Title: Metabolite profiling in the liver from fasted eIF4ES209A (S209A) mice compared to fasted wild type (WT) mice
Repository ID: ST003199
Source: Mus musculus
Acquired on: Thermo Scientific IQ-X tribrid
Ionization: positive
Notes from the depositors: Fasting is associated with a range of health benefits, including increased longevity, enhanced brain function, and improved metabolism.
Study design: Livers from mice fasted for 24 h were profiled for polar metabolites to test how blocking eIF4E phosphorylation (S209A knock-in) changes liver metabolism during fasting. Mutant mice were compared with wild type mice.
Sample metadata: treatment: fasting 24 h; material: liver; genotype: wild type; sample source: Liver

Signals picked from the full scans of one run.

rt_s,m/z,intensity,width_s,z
85,123.079,1.6e5,7,-
85,82.052,7.3e4,7,-
88,123.055,3.7e5,8,-
88,371.316,1.7e5,8,-
88,88.076,1.7e5,8,-
88,100.112,1.5e5,6,-
88,195.138,1.1e5,15,-
88,72.081,8.6e4,9,-
88,130.050,7.6e4,8,-
88,114.091,6.6e4,12,-
88,95.085,6.1e4,9,-
89,279.159,4.4e5,8,-
89,522.287,3.1e5,4,-
89,688.346,2.9e5,4,-
89,244.191,2.0e5,4,-
89,355.285,1.9e5,6,-
89,536.266,1.7e5,4,1
89,209.154,1.6e5,8,-
89,664.346,1.3e5,6,-
89,101.071,1.3e5,8,-
89,844.525,9.5e4,6,-
89,371.244,9.1e4,6,-
89,263.237,8.8e4,6,-
89,353.269,7.5e4,6,-
89,321.243,6.3e4,6,-
89,269.175,6.0e4,6,-
89,194.118,4.6e4,20,-
91,854.567,2.7e5,12,1
91,92.509,1.1e5,10,-
91,858.599,9.7e4,9,-
91,132.011,9.4e4,9,-
91,300.290,9.4e4,6,-
91,650.391,8.2e4,7,-
91,92.511,7.8e4,12,-
91,818.607,7.7e4,6,-
91,92.620,6.6e4,10,-
91,246.170,6.6e4,14,-
92,89.730,4.8e5,7,-
92,820.585,3.8e5,12,1
92,84.396,3.6e5,4,-
